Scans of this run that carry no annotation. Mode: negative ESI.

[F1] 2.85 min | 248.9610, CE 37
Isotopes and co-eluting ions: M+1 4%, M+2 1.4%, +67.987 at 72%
#1 (112.9860 100)

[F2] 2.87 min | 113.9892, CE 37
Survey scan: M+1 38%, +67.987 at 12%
#1 (72.7178 100)
#2 (85.1324 77)
#3 (107.5106 85)

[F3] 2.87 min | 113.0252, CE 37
#1 (71.0213 21)
#2 (73.0211 18)
#3 (84.9908 100)
#4 (90.1222 19)
#5 (94.9481 22)

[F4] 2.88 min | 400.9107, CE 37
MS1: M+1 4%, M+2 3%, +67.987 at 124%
#1 (112.9858 100)
#2 (154.1587 6)
#3 (183.0156 5)
#4 (218.0319 6)
#5 (362.0342 5)

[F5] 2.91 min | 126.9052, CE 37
#1 (70.5288 1)
#2 (126.9054 100)

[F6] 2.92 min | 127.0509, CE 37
#1 (126.9054 100)
#2 (127.0487 1)

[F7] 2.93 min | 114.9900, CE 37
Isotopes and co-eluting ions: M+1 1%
#1 (70.7030 20)
#2 (71.6894 100)

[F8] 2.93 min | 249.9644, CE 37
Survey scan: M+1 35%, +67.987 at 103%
#1 (63.9237 7)
#2 (72.0027 16)
#3 (84.9359 6)
#4 (112.9859 100)
#5 (113.9896 93)

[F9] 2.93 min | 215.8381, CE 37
#1 (51.0622 3)
#2 (126.9054 58)
#3 (212.1638 3)
#4 (215.8383 100)

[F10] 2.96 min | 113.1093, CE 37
#1 (68.9961 29)
#2 (69.7055 27)
#3 (72.7211 44)
#4 (79.3966 24)
#5 (84.9909 100)
#6 (99.5202 24)
#7 (108.7519 25)

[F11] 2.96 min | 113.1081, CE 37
#1 (52.2478 23)
#2 (68.9958 35)
#3 (84.9910 100)

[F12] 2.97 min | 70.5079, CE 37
#1 (55.3446 83)
#2 (56.7414 86)
#3 (58.0675 100)
#4 (63.4333 93)

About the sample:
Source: Mus musculus
MS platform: Thermo Q Exactive Plus Orbitrap
Preparation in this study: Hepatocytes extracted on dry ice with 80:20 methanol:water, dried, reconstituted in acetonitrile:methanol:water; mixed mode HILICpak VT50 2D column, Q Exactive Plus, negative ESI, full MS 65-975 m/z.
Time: 60 min after glutamine
Material: primary hepatocytes
Genotype: wild type
Treatment: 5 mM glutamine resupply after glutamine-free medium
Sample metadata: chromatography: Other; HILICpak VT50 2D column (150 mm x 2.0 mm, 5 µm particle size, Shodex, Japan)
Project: GLS2KO vs WT mouse hepatocytes
